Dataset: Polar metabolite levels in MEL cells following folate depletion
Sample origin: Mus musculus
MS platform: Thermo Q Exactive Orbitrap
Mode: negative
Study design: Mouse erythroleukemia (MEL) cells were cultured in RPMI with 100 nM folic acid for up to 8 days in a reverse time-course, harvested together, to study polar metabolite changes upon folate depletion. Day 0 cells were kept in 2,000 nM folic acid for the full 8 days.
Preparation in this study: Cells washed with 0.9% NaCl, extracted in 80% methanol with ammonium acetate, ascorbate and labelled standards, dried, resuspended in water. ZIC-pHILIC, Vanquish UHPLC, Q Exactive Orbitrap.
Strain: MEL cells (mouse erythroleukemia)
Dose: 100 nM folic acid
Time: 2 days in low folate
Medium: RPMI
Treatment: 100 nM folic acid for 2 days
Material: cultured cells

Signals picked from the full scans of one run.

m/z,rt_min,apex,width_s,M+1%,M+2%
457.053,8.39,3.6e5,11,-,-
243.028,8.39,3.1e5,30,-,-
195.052,8.39,2.0e5,14,-,-
128.983,8.39,1.9e5,16,-,-
205.000,8.39,1.7e5,18,-,-
406.045,8.39,1.6e5,14,-,-
385.019,8.39,1.4e5,11,-,-
381.050,8.39,1.2e5,14,-,-
245.115,8.39,1.2e5,21,-,-
362.043,8.39,9.7e4,9,-,-
207.015,8.39,8.7e4,9,-,-
331.556,8.39,7.3e4,14,-,-
363.022,8.39,7.1e4,23,-,-
286.039,8.39,5.9e4,9,-,-
144.067,8.39,4.8e4,12,-,-
162.013,8.39,4.5e4,12,-,-
267.026,8.43,6.1e5,11,-,-
357.069,8.43,5.4e5,11,15,-
132.868,8.43,5.3e5,7,-,-
123.902,8.43,5.2e5,53,-,-
103.004,8.43,4.9e5,39,-,-
435.056,8.43,4.8e5,11,-,-
363.039,8.43,4.8e5,14,-,-
409.044,8.43,4.1e5,16,-,-
181.072,8.43,3.4e5,14,-,-
96.978,8.43,3.2e5,76,-,-
339.075,8.43,3.1e5,9,-,-
337.059,8.43,2.6e5,9,-,-
491.095,8.43,2.5e5,9,-,-
423.011,8.43,2.0e5,9,-,-
125.901,8.43,1.7e5,14,-,-
157.012,8.43,1.6e5,11,-,-
664.121,8.43,1.6e5,14,-,-
421.040,8.43,1.5e5,11,-,-
210.991,8.43,1.4e5,16,-,-
464.065,8.43,1.3e5,9,-,-
349.018,8.43,1.3e5,11,-,-
211.010,8.43,1.1e5,11,-,-
389.067,8.43,1.1e5,9,-,-
274.037,8.43,1.0e5,9,-,-
